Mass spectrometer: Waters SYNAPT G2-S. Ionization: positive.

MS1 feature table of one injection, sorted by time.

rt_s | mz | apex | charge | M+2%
548 | 366.239 | 2.1e3 | - | -
548 | 619.435 | 1.9e3 | - | -
548 | 363.251 | 1.6e3 | - | -
548 | 460.300 | 1.5e3 | - | -
548 | 482.310 | 1.4e3 | - | -
548 | 663.462 | 1.0e3 | - | -
552 | 309.203 | 2.1e3 | - | -
552 | 133.064 | 1.2e3 | - | -
552 | 765.528 | 1.2e3 | - | -
552 | 575.409 | 1.0e3 | 1 | -
552 | 349.234 | 6.3e2 | - | -
556 | 721.504 | 2.0e3 | - | -
556 | 531.385 | 1.3e3 | - | -
556 | 305.245 | 1.2e3 | - | -
556 | 307.223 | 7.6e2 | - | -
556 | 402.358 | 4.6e2 | - | -
561 | 633.452 | 2.7e3 | - | -
561 | 487.359 | 2.3e3 | - | -
561 | 589.425 | 2.1e3 | - | -
561 | 535.323 | 1.9e3 | - | -
561 | 357.239 | 1.7e3 | - | -
561 | 824.575 | 7.3e2 | - | -
561 | 577.247 | 4.0e2 | - | -
561 | 591.379 | 3.5e2 | - | -
564 | 491.296 | 2.0e3 | - | -
564 | 399.214 | 1.0e3 | - | -
564 | 622.468 | 9.8e2 | - | -
564 | 540.354 | 9.5e2 | - | -
564 | 780.551 | 7.5e2 | - | -
564 | 393.300 | 7.1e2 | - | -
564 | 707.480 | 5.0e2 | - | -
569 | 691.495 | 2.4e3 | - | -
569 | 557.092 | 2.3e3 | 1 | -
569 | 735.520 | 2.3e3 | 1 | -
569 | 501.374 | 2.1e3 | - | -
569 | 474.314 | 1.7e3 | - | -
569 | 536.163 | 1.5e3 | 1 | -
569 | 319.260 | 8.5e2 | - | -
569 | 496.328 | 7.6e2 | - | -
569 | 403.246 | 7.5e2 | - | -
569 | 398.240 | 6.4e2 | - | -
569 | 445.165 | 5.9e2 | - | -
569 | 136.087 | 5.1e2 | - | -
569 | 374.304 | 4.5e2 | - | -
569 | 360.362 | 4.4e2 | - | -
569 | 679.440 | 4.0e2 | - | -
569 | 175.131 | 3.8e2 | - | -
572 | 371.255 | 1.6e3 | - | -
572 | 457.348 | 1.5e3 | - | -
572 | 452.302 | 1.1e3 | - | -
572 | 443.217 | 1.0e3 | - | -
572 | 236.167 | 1.0e3 | - | -
572 | 427.245 | 8.3e2 | - | -
572 | 547.360 | 7.4e2 | - | -
572 | 664.517 | 7.3e2 | - | -
572 | 307.188 | 5.6e2 | - | -
572 | 298.244 | 4.6e2 | - | -
572 | 329.232 | 4.4e2 | - | -
572 | 143.959 | 3.7e2 | - | -
572 | 221.116 | 3.0e2 | - | -
576 | 619.433 | 2.4e3 | - | -
576 | 353.208 | 2.1e3 | - | -
576 | 339.249 | 1.4e3 | - | -
576 | 559.416 | 1.3e3 | - | -
576 | 199.181 | 1.3e3 | - | -
576 | 749.533 | 1.1e3 | - | -
576 | 185.115 | 8.9e2 | - | -
576 | 138.055 | 8.3e2 | - | -
576 | 604.445 | 7.7e2 | - | -
576 | 252.876 | 7.1e2 | - | -
576 | 427.304 | 7.0e2 | - | -
576 | 241.177 | 6.2e2 | - | -
576 | 391.280 | 5.8e2 | - | -
576 | 503.334 | 5.8e2 | - | -
576 | 533.219 | 5.6e2 | - | -
576 | 303.104 | 3.9e2 | - | -
576 | 664.458 | 3.7e2 | - | -
576 | 386.181 | 3.4e2 | - | -
576 | 261.147 | 2.8e2 | - | -
581 | 793.561 | 1.8e3 | - | -
581 | 171.100 | 1.5e3 | - | -
581 | 705.523 | 1.2e3 | - | -
581 | 481.318 | 1.1e3 | - | -
581 | 376.318 | 8.3e2 | - | -
581 | 401.149 | 7.6e2 | - | -
581 | 313.234 | 4.9e2 | - | -
581 | 489.192 | 4.3e2 | - | -
581 | 745.585 | 4.2e2 | - | -
581 | 459.307 | 3.9e2 | - | -
581 | 242.847 | 3.7e2 | - | -
581 | 361.238 | 3.4e2 | - | -
584 | 187.126 | 1.2e3 | - | -
584 | 282.221 | 1.2e3 | - | -
584 | 705.510 | 9.8e2 | - | -
584 | 515.390 | 9.4e2 | - | -
584 | 216.837 | 7.3e2 | - | -
584 | 595.344 | 6.7e2 | - | -
584 | 457.273 | 5.9e2 | - | -
584 | 136.022 | 4.8e2 | - | -
584 | 338.342 | 4.6e2 | - | -
